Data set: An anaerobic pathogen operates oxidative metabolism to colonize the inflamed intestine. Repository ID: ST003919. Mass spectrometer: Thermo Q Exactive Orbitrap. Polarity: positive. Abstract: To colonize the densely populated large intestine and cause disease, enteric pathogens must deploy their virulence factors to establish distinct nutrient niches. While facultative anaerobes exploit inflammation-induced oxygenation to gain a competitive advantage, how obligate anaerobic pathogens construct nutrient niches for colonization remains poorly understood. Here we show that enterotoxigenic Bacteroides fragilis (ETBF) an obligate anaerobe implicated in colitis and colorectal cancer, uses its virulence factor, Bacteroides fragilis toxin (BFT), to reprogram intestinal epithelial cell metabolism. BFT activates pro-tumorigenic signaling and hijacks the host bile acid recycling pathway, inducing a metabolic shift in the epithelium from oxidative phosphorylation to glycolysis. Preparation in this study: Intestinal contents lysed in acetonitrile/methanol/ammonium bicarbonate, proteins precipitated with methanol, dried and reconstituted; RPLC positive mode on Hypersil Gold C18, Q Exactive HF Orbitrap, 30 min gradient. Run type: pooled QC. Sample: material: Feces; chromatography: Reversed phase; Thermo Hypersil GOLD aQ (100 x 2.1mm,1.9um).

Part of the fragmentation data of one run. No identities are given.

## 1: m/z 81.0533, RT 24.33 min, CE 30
54.0341 16
56.9651 100
79.0181 4
81.0533 62

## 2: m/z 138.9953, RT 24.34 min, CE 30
79.0896 54
111.9684 68
113.9637 100

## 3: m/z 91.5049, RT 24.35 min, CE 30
52.0185 63
59.9305 11
79.9972 19
88.0041 5
89.0022 100

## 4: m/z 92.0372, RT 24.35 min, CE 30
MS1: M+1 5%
52.0185 100
57.9064 6
59.9308 7
62.0774 6
65.0263 9
79.9972 12
89.0022 61
92.0374 14

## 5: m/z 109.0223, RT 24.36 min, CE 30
67.0545 56
67.9350 77
77.0013 70
77.9989 57
86.0070 100
87.0046 84
107.0238 23

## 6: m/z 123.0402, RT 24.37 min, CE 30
72.9372 100
90.9481 80
95.0495 63
95.9284 33
99.9487 45
113.9637 57

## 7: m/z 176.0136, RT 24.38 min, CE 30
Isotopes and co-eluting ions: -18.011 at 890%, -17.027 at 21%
106.9917 17
123.8833 13
148.0186 99
152.9389 20
166.0293 100
176.0147 23

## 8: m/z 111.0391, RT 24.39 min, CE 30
77.9990 4
78.9993 19
87.0044 4
88.0047 100
97.0098 17

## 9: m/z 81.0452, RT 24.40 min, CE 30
54.0341 21
56.9651 100
81.0453 10

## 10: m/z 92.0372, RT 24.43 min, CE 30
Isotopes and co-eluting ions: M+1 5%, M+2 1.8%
52.0185 100
59.9304 13
65.0260 7
75.1015 6
79.9967 11
89.0022 66
92.0371 18

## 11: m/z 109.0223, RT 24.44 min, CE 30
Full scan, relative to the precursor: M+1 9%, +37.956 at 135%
50.0466 20
57.9389 18
67.0543 51
67.9349 100
77.0013 66
77.9993 68
86.0070 71
87.0046 66

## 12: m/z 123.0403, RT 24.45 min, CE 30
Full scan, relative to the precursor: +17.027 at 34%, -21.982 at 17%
72.9370 85
81.0701 44
82.0144 38
85.9462 32
90.9480 60
95.0492 64
99.9486 48
113.9637 100

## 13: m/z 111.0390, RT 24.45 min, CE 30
78.9992 16
88.0046 100
97.0098 15

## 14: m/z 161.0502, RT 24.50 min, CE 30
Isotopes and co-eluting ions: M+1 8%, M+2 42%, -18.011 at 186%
57.9351 12
72.0804 9
97.9921 14
101.9500 66
114.9563 55
114.9714 18
116.0716 7
119.9607 11
120.0237 19
132.9686 24
137.9710 11
137.9876 9
138.0342 100
161.0501 26

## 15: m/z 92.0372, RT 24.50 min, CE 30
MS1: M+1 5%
52.0186 100
59.0156 6
59.9304 9
65.0262 7
79.9967 13
89.0024 66
92.0370 11

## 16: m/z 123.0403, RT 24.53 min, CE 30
57.9232 38
72.9372 100
81.0702 56
82.0143 52
86.0711 31
88.9379 36
90.9481 64
95.0498 83
99.9487 49
113.9640 72

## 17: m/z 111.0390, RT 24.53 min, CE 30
78.9994 20
87.0045 5
88.0047 100
97.0098 16

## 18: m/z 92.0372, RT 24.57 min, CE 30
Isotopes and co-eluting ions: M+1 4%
52.0185 100
65.0264 9
72.0764 7
77.0959 7
89.0025 66
90.0011 9
92.0372 22

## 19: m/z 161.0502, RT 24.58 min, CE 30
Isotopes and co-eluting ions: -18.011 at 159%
55.9347 9
57.9349 13
70.9472 7
77.0218 7
101.9502 39
114.9562 34
114.9710 12
119.9599 13
120.0238 14
132.9675 8
137.9870 19
138.0344 100
161.0502 29

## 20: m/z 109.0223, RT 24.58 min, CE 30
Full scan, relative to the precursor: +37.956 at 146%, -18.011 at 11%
67.0544 69
67.9350 95
77.0013 100
77.9992 67
80.8995 25
86.0068 67
87.0045 64

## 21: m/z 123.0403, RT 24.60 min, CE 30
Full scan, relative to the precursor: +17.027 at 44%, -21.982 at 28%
72.9371 100
90.9482 62
95.0493 64
99.9480 39
100.0243 40
113.9635 80

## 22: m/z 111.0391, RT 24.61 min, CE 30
77.9992 5
78.9992 20
88.0046 100
97.0096 16

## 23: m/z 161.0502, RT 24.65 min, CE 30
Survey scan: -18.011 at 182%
57.9351 7
101.9500 63
106.9370 8
114.9562 46
114.9711 22
116.0019 10
119.9602 24
120.0233 22
132.9681 10
137.9712 10
137.9870 17
138.0342 100
161.0508 33

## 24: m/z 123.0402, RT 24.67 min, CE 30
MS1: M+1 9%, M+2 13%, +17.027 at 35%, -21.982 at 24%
72.9370 94
90.9478 79
95.0496 46
113.9635 100

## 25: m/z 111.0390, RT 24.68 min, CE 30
77.9993 6
78.9993 22
87.0046 6
88.0047 100
97.0098 16

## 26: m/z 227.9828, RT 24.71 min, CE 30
67.0544 35
67.0704 36
95.0856 90
97.1014 40
109.1010 67
137.8896 36
163.9402 100
175.1487 94
186.9564 73
193.1578 46

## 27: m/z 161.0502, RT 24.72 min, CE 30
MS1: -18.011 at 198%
55.9344 9
57.9352 9
67.0520 8
68.0415 7
73.0281 11
76.9602 8
79.9285 7
101.9500 67
114.9562 37
114.9713 9
116.0019 10
119.9607 16
120.0237 22
132.9680 11
137.9713 15
137.9869 12
138.0344 100
161.0501 32

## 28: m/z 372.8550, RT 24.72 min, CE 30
57.8165 8
97.2160 8
107.9669 100
184.7250 8

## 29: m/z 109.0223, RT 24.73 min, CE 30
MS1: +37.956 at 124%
67.0541 44
67.9348 100
77.0010 91
77.9992 45
81.0701 33
86.0066 90
87.0044 90
97.9142 33

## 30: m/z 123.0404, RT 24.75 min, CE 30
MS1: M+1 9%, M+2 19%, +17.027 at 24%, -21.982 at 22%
72.9376 100
81.0705 43
90.9484 62
95.0498 61
99.9488 63
100.0243 49
113.9640 85

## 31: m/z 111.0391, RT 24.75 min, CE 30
77.9989 4
78.9993 18
88.0047 100
97.0097 16

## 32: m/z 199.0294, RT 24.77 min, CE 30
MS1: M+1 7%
55.9070 19
57.0554 18
74.0964 64
106.9920 100
125.0031 49
129.9790 34
157.9738 44
158.0032 89
160.1022 21
176.0131 30
181.1223 20

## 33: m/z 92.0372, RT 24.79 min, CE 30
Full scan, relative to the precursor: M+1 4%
52.0186 100
73.1082 9
79.9969 12
89.0022 76
92.0375 20

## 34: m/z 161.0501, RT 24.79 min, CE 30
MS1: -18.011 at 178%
51.9611 7
55.9346 9
101.9500 58
114.9562 25
114.9715 21
119.9605 12
120.0236 22
132.9693 13
137.9872 17
138.0343 100
161.0499 32

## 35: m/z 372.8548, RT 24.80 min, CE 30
103.5543 6
107.9668 100
214.4155 8
234.9813 6

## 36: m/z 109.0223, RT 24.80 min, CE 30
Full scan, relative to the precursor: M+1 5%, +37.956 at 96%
67.0543 43
67.9349 73
77.0013 100
77.9991 50
86.0069 96
87.0044 51

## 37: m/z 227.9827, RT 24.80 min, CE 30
67.0544 29
81.0702 43
83.0861 26
95.0858 78
109.1014 52
114.9714 30
147.1156 27
163.9405 100
175.1485 37
177.1399 25
186.9564 59
193.1582 30

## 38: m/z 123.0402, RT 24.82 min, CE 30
50.0169 35
72.9372 100
90.9482 73
95.0493 57
113.9634 92

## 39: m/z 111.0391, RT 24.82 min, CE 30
77.9992 6
78.9991 18
87.0046 7
88.0046 100
97.0098 13

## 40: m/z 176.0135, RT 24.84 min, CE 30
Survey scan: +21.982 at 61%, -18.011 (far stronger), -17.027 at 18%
57.9977 12
72.8885 16
104.1004 13
106.9922 22
125.0016 14
148.0183 97
152.9384 15
166.0289 100
176.0141 19

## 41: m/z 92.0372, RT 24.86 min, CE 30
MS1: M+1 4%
52.0186 100
79.9965 13
89.0023 89
92.0368 15

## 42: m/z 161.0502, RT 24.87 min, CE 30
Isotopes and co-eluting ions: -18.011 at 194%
57.9349 10
73.0840 7
97.9912 11
101.9500 67
114.9564 36
114.9712 24
116.0014 7
116.9740 12
119.9600 24
120.0237 18
132.9677 13
132.9782 9
137.9867 19
138.0342 100
149.8241 8
161.0500 32

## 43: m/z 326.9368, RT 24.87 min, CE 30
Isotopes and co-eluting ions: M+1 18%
50.2792 35
56.5151 34
94.3686 46
107.9675 44
225.7529 39
303.9221 100
306.6078 35

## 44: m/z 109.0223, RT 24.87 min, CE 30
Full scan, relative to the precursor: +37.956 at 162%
58.9871 22
67.0543 64
67.9350 100
77.0011 92
77.9993 44
81.0706 30
86.0067 60
87.0045 31

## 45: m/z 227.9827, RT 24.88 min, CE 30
55.0543 34
83.0859 47
95.0857 92
109.1008 57
114.9711 41
163.9412 100
175.1483 86
186.9565 71
193.1599 47

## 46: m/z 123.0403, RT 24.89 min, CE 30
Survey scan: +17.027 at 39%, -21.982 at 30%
51.0686 32
72.9371 100
81.0700 47
90.9480 83
91.0363 34
95.0493 78
113.9638 75
123.0436 46

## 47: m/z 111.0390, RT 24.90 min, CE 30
77.9993 5
78.9993 19
87.0044 7
88.0047 100
97.0097 13

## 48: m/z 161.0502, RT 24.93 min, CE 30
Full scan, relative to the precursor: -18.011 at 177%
55.9345 11
72.0806 7
101.9500 61
114.9559 26
114.9713 18
116.0018 8
119.9601 22
120.0234 25
132.9679 17
137.9717 7
137.9868 14
138.0343 100
142.9087 7
161.0497 42

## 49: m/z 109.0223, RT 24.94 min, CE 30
67.0543 44
67.9349 80
77.0011 100
77.9991 85
86.0065 54
87.0044 87

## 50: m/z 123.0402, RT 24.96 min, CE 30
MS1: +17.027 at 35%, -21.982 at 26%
72.9371 100
82.0143 28
90.9482 32
95.0493 76
99.9483 35
100.0244 53
113.9637 50

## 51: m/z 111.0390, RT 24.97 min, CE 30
77.9991 7
78.9993 17
87.0045 5
88.0046 100
97.0098 15

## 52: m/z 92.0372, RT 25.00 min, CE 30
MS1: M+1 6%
52.0186 100
62.9828 10
79.9972 17
89.0022 58
92.0375 14

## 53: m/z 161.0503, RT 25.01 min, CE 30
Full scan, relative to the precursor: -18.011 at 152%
55.9348 6
62.9573 5
94.9773 6
97.9911 9
101.9499 66
114.9560 26
114.9712 16
116.0017 7
116.9821 7
119.9600 18
120.0237 19
132.9683 14
137.9871 20
138.0343 100
161.0495 32

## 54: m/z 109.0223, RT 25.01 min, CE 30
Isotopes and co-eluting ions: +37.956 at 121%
67.0545 34
67.9351 70
77.0013 56
77.9992 76
86.0069 96
87.0045 100

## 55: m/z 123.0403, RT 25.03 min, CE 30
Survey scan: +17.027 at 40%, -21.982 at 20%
70.0266 42
72.9371 94
81.0704 70
89.1271 44
90.9479 55
95.0494 97
99.9480 56
100.0242 58
113.9635 100
123.0441 65

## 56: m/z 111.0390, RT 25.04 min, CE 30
77.9989 7
78.9991 20
88.0047 100
97.0094 12

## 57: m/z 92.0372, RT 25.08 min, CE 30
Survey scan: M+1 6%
51.0107 9
52.0185 100
68.0917 9
89.0022 59
90.0015 10
92.0373 18

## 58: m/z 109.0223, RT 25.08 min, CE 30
67.9348 100
77.0013 41
77.9993 46
78.0227 21
86.0070 61
87.0044 66

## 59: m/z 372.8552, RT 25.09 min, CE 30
54.9328 8
68.0658 7
73.8777 9
103.1136 8
107.9668 100
117.8546 8
121.9814 8
146.0789 10
172.9487 9
175.1817 8
200.1967 10
200.9567 7
212.1852 7
224.1174 7
253.8656 9
270.0360 8
276.9348 8
296.3165 8
313.8816 8
316.3159 8
318.2050 8
366.0651 8

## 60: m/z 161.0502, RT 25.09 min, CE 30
55.9349 15
73.0282 11
93.9118 9
97.9915 15
101.9499 91
111.0767 10
114.9563 45
114.9712 37
119.9601 30
120.0236 25
132.9686 19
137.9868 28
138.0343 100
161.0498 40

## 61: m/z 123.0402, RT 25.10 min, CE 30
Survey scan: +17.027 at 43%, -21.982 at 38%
68.0410 29
72.9370 100
90.9481 38
95.0489 56
99.9487 37
100.0244 52
113.9636 52

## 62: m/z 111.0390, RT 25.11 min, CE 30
78.9994 17
88.0047 100
97.0096 13

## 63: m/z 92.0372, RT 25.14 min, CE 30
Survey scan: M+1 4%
52.0185 100
53.3320 10
54.0741 10
89.0024 57
